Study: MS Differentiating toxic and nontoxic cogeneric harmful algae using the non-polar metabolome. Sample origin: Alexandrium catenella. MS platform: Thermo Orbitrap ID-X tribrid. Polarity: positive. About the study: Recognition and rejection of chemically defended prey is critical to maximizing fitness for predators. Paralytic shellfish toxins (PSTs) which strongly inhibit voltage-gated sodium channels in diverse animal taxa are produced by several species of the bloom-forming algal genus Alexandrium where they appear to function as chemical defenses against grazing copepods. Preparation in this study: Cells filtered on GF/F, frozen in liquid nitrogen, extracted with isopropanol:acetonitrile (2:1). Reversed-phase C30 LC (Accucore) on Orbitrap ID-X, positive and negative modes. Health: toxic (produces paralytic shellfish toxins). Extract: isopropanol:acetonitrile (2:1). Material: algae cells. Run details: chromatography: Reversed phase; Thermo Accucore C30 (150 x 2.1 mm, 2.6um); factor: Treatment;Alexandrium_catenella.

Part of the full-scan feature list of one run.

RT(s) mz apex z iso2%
466 1971.537 2.2e6 1 -
466 1050.848 1.6e6 1 -
466 623.503 9.5e5 - -
466 1009.796 8.6e5 1 -
466 1924.461 8.2e5 1 84
466 990.703 6.8e5 - -
466 989.700 6.6e5 - -
466 983.790 5.3e5 - -
466 982.785 4.6e5 - -
466 1902.470 4.4e5 - -
466 850.786 2.7e6 1 -
466 1024.833 2.4e6 - -
466 173.449 1.4e6 - -
466 672.596 1.3e6 1 -
466 812.761 1.2e6 - -
466 771.648 8.1e5 - -
466 746.635 5.1e5 - -
467 1846.494 2.6e6 - -
467 986.817 1.9e6 1 -
467 1000.833 1.6e6 - -
467 1744.448 2.0e6 1 44
467 1769.458 1.8e6 1 69
467 1796.473 1.5e6 - -
467 1134.869 1.2e6 1 67
467 1591.381 9.6e5 - -
467 1439.444 9.2e5 - -
467 1498.108 5.8e5 - -
467 1867.475 3.9e5 1 -
468 1472.093 1.7e6 1 47
468 1825.434 1.0e6 1 -
468 1568.385 1.0e6 - -
468 1441.443 6.7e5 - -
468 1693.428 2.7e6 1 66
468 1719.443 2.6e6 1 78
468 820.739 2.4e6 1 -
468 925.805 1.2e6 - -
468 547.472 4.8e5 - -
468 941.682 4.3e5 - -
468 882.754 4.3e5 - -
469 847.679 3.7e6 1 25
469 1643.413 2.0e6 1 74
469 848.770 1.0e6 1 -
469 1698.384 9.6e5 1 -
469 899.789 7.4e5 - -
469 1724.399 7.2e5 1 -
469 874.783 7.1e5 1 -
469 804.708 4.0e6 1 13
469 478.389 3.9e6 - -
469 1617.397 1.7e6 1 62
469 492.405 1.6e6 - -
469 1567.381 1.3e6 - -
469 1600.440 1.1e6 1 67
469 1622.353 8.4e5 1 -
469 898.787 6.0e5 - -
469 1774.413 3.8e5 - -
470 1090.880 2.9e6 1 27
470 1025.757 1.8e6 1 23
470 1104.895 1.7e6 1 30
470 1648.368 1.3e6 1 60
470 1049.836 7.1e5 - -
470 1599.439 6.8e5 - -
470 889.668 6.6e5 - -
470 830.724 5.4e5 - -
470 1460.093 4.7e5 - -
470 834.755 4.3e5 - -
471 1046.817 1.4e6 1 -
471 866.781 8.2e5 1 -
471 929.780 5.6e5 - -
471 1016.864 5.6e5 - -
471 458.420 5.4e5 - -
471 946.786 4.2e6 1 28
471 892.797 1.4e6 1 -
471 479.393 1.4e6 1 -
471 1148.865 1.2e6 1 -
471 1160.886 1.2e6 1 -
471 1005.868 7.8e5 - -
471 856.739 7.6e5 - -
471 926.729 6.9e5 - -
471 925.726 6.6e5 - -
471 976.833 6.4e5 1 -
471 1447.038 6.1e5 1 -
471 493.408 5.7e5 - -
471 955.796 3.8e5 1 -
472 906.755 3.9e6 1 23
472 1040.864 2.7e6 - -
472 1055.884 1.4e6 1 -
472 975.741 1.3e6 1 -
472 1066.880 1.2e6 1 -
472 991.852 9.1e5 - -
472 1081.899 8.4e5 - -
472 1042.871 7.9e5 - -
472 849.694 3.5e6 1 22
472 1072.833 9.1e5 1 -
473 872.770 4.2e6 1 -
473 823.679 2.0e6 1 -
473 900.801 1.7e6 1 -
473 1700.400 1.0e6 - -
473 1874.526 6.6e5 1 -
473 915.684 6.3e5 - -
473 886.787 4.3e5 - -
473 901.716 2.2e6 - -
473 1848.510 1.9e6 1 -
473 1701.403 1.8e6 1 -
473 1726.411 1.4e6 1 46
473 827.713 8.3e5 - -
473 937.804 6.4e5 - -
473 1675.388 5.7e5 - -
474 1645.428 3.7e6 - -
474 951.820 2.5e6 - -
474 1776.431 1.8e6 1 74
474 595.472 1.5e6 - -
474 936.785 1.4e6 - -
474 1619.413 1.2e6 1 93
474 902.414 9.1e5 - -
474 887.192 7.8e5 - -
474 1644.416 1.2e6 - -
474 916.687 8.0e5 - -
475 549.488 3.7e6 1 -
475 173.448 2.7e6 - -
475 941.827 2.4e6 - -
475 523.472 1.9e6 - -
475 545.456 7.5e5 - -
476 1693.429 2.5e6 1 -
476 924.792 2.2e6 - -
476 1724.399 1.3e6 - -
476 1851.488 8.2e5 - -
476 950.817 3.5e6 - -
476 173.449 2.4e6 - -
476 935.781 1.4e6 - -
476 909.765 9.7e5 - -
476 851.713 9.7e5 - -
476 596.475 8.3e5 - -
477 780.708 2.1e6 1 -
477 856.739 1.3e6 - -
477 1514.462 7.8e5 - -
477 902.719 5.9e5 - -
477 1750.415 2.2e6 1 -
477 1725.403 1.5e6 - -
477 926.817 1.4e6 - -
477 536.438 1.1e6 - -
477 910.786 1.1e6 - -
477 937.805 6.3e5 - -
478 954.791 1.9e6 1 -
478 790.765 1.4e6 1 -
478 1848.511 9.8e5 1 -
478 686.612 6.6e5 1 -
478 1797.491 4.4e6 1 85
478 1174.880 3.5e6 1 39
478 1030.880 3.1e6 1 28
478 766.650 2.0e6 1 -
478 1823.505 1.8e6 1 69
478 877.870 9.9e5 - -
478 977.836 9.6e5 - -
478 891.886 8.6e5 - -
478 1802.447 8.1e5 1 -
478 969.774 6.5e5 - -
478 889.669 6.4e5 - -
479 1054.880 1.5e6 1 17
479 361.222 3.9e5 - -
479 391.284 4.5e6 - -
479 478.389 4.3e6 1 -
479 951.741 2.4e6 1 -
479 974.817 1.6e6 1 -
479 1829.465 7.0e5 1 -
479 959.789 5.5e5 - -
479 1874.526 5.5e5 - -
479 1821.491 5.1e5 1 -
479 1876.537 5.0e5 - -
479 1163.904 4.2e5 - -
480 1040.864 2.8e6 1 30
480 492.405 1.8e6 1 -
480 975.741 1.6e6 1 41
480 949.806 1.5e6 - -
480 1186.901 1.2e6 1 -
480 932.770 1.1e6 1 -
480 1098.849 1.1e6 1 -
480 794.721 8.8e5 - -
480 279.159 8.7e5 - -
480 941.699 6.0e5 - -
481 998.818 6.9e5 - -
481 1409.048 5.3e5 - -
481 1801.513 9.0e5 - -
481 1805.464 7.9e5 1 -
481 1780.457 7.3e5 1 -
482 1776.508 1.7e6 1 33
482 806.723 1.6e6 1 -
482 1754.445 1.2e6 1 60
482 1728.430 9.7e5 1 83
482 1726.487 8.3e5 - -
482 943.697 5.0e5 - -
482 924.802 3.5e6 1 30
482 1749.489 3.0e6 1 77
482 832.739 2.6e6 1 -
482 850.698 1.2e6 1 -
482 1188.916 9.4e5 - -
482 1702.412 4.8e5 1 -
483 928.833 4.4e6 1 -
483 934.786 3.7e6 1 26
483 882.755 2.6e6 1 24
483 750.559 5.3e5 - -
483 925.789 4.1e5 - -
483 972.802 4.4e6 1 -
483 1150.880 4.4e6 1 39
483 1678.414 1.3e6 1 71
483 1270.974 8.7e5 1 -
483 1205.851 8.2e5 1 -
483 1285.992 7.7e5 - -
483 1826.521 6.8e5 - -
483 1586.481 5.2e5 1 -
483 1802.516 4.7e5 - -
484 1675.467 3.4e6 - -
484 1621.429 3.0e6 1 -
484 956.807 2.0e6 1 -
484 1652.400 1.1e6 1 60
484 1189.920 9.0e5 - -
484 974.838 8.7e5 1 -
484 1284.990 5.4e5 - -
484 1720.466 2.7e6 1 -
484 1697.459 2.3e6 1 -
484 852.765 1.4e6 1 -
484 1671.444 1.0e6 - -
484 808.737 8.4e5 - -
484 1595.413 6.3e5 - -
484 877.805 5.8e5 - -
484 1977.584 4.3e5 - -
485 1672.447 1.7e6 - -
485 173.448 1.5e6 - -
485 1185.000 1.2e6 1 -
485 1978.588 9.9e5 1 -
485 848.770 6.1e5 - -
485 834.749 4.8e5 - -
485 850.786 4.5e6 1 -
485 824.761 2.1e6 1 -
485 836.770 1.9e6 1 -
485 788.391 4.1e5 - -
485 801.132 3.8e5 - -
486 852.802 4.0e6 1 29
486 1550.353 2.7e6 1 49
486 835.750 2.2e6 1 -
486 773.663 1.9e6 1 -
486 1602.383 1.1e6 1 73
486 949.805 7.2e5 - -
486 815.653 6.3e5 - -
486 1067.883 4.7e5 - -
487 1519.382 1.8e6 1 58
487 523.472 1.4e6 - -
487 867.666 6.4e5 1 -
487 777.697 5.6e5 - -
487 1628.399 8.7e5 - -
488 1673.459 4.5e6 1 -
488 1630.407 5.2e5 - -
488 1451.301 3.6e6 1 55
488 1482.272 3.1e6 1 58
488 944.770 1.5e6 1 -
488 952.833 8.2e5 - -
488 854.760 8.0e5 - -
488 1475.069 7.8e5 - -
488 1456.257 7.8e5 1 -
488 876.798 6.7e5 - -
488 928.775 4.4e5 - -
489 1024.833 2.3e6 1 -
489 968.855 1.8e6 - -
489 1086.870 6.1e5 - -
489 1699.475 2.7e6 1 -
489 1676.475 2.1e6 1 29
489 726.643 1.4e6 1 -
489 1584.319 1.3e6 1 -
489 875.710 1.3e6 1 -
489 925.805 1.1e6 - -
489 1558.304 8.0e5 1 -
489 853.716 5.8e5 - -
489 1778.519 5.1e5 - -
490 1553.348 4.2e6 1 43
490 874.786 2.6e6 - -
490 1534.303 2.3e6 1 52
490 954.848 2.2e6 1 -
490 1090.904 1.4e6 1 -
490 858.755 1.0e6 1 -
490 547.472 7.7e5 - -
490 1877.553 7.7e5 1 -
490 1144.927 6.7e5 - -
490 1705.434 6.5e5 1 -
490 1851.537 5.8e5 1 -
490 888.802 4.9e5 - -
490 910.787 4.5e5 - -
490 756.690 4.2e6 1 13
490 940.833 3.2e6 1 -
490 851.710 2.8e6 - -
490 1118.911 2.1e6 1 28
490 1508.288 2.1e6 1 57
490 741.654 2.0e6 1 -
490 1132.927 1.6e6 1 37
490 742.675 1.3e6 - -
490 743.678 1.0e6 - -
490 902.817 9.9e5 1 -
490 787.721 7.4e5 - -
490 1928.571 7.3e5 - -
490 1158.943 5.3e5 - -
491 1650.462 2.4e6 1 -
491 1053.788 1.4e6 1 39
491 1731.426 1.2e6 1 70
491 1586.326 9.1e5 - -
491 1661.498 8.6e5 - -
491 849.774 7.6e5 - -
491 876.802 7.4e5 - -
491 1663.498 5.8e5 - -
492 825.694 2.8e6 1 20
492 832.739 1.8e6 1 20
492 1655.417 7.2e5 - -
492 1088.886 6.9e5 - -
492 1476.073 6.1e5 - -
492 1215.935 6.0e5 - -
492 721.557 5.9e5 - -
492 1202.911 1.9e6 1 59
492 852.713 1.9e6 - -
492 361.222 3.8e5 - -
493 1114.901 3.2e6 1 29
493 478.389 3.2e6 - -
493 492.405 1.4e6 - -
493 1794.485 2.0e6 - -
493 834.755 1.9e6 1 -
493 1556.367 1.3e6 1 -
493 1214.932 7.6e5 - -
493 1632.399 7.5e5 - -
493 1822.497 5.4e5 1 -
494 1795.486 3.6e6 1 -
494 954.791 3.1e6 1 -
494 877.726 2.7e6 1 18
494 1605.380 1.8e6 1 71
494 901.805 1.3e6 - -
494 970.871 6.7e5 - -
494 1171.946 6.1e5 - -
494 928.833 9.7e5 - -
494 1782.478 6.0e5 1 -
494 809.743 5.6e5 - -
495 1728.506 3.2e6 1 18
495 976.833 2.9e6 - -
495 979.852 2.0e6 - -
495 1700.480 1.8e6 1 -
495 1009.890 2.3e6 - -
495 914.867 6.3e5 - -
496 975.812 2.3e6 - -
496 900.798 1.7e6 - -
496 963.812 1.4e6 1 -
496 578.522 1.2e6 - -
496 573.488 9.9e5 - -
496 649.519 9.9e5 1 -
496 930.809 7.9e5 - -
496 1879.569 2.6e6 1 -
496 808.739 1.5e6 - -
496 1757.466 1.3e6 - -
496 900.803 1.2e6 - -
496 623.503 1.2e6 1 -
496 936.801 9.1e5 - -
496 1704.501 7.1e5 - -
496 906.762 5.8e5 - -
497 964.833 1.2e6 1 -
498 577.519 2.8e6 - -
498 173.448 2.7e6 - -
498 1832.493 1.9e6 1 -
498 983.875 1.2e6 - -
498 1851.475 9.8e5 - -
498 551.503 2.0e6 - -
498 943.715 9.4e5 1 -
499 978.849 3.3e6 - -
499 1736.519 9.9e5 - -
499 1806.478 2.4e6 1 71
499 952.833 1.4e6 1 -
499 1834.500 1.2e6 - -
500 1152.895 1.5e6 1 -
500 371.316 1.3e6 - -
500 1859.513 1.1e6 - -
500 1050.849 9.3e5 - -
500 937.797 8.4e5 - -
500 1782.472 7.8e5 - -
500 1780.462 6.8e5 - -
500 941.836 6.0e5 - -
500 1216.948 4.7e5 - -
500 1869.504 2.9e6 1 100
500 1905.584 8.5e5 1 68
500 995.729 5.9e5 - -
500 1941.581 5.1e5 - -
500 917.700 5.0e5 - -
501 391.284 3.8e6 - -
501 1868.503 1.4e6 - -
501 1051.852 1.1e6 - -
501 1884.524 6.9e5 1 86
501 970.784 4.6e5 - -
501 1002.848 2.5e6 1 -
501 770.706 6.5e5 1 -
501 1030.880 6.2e5 1 -
502 953.757 4.1e6 1 -
502 1068.895 4.6e5 1 -
502 1931.598 4.5e5 1 -
502 995.746 4.1e5 - -
503 796.739 9.4e5 - -
503 1003.772 4.1e5 1 -
503 764.574 4.1e5 - -
503 1898.516 4.0e5 - -
503 492.405 2.2e6 1 -
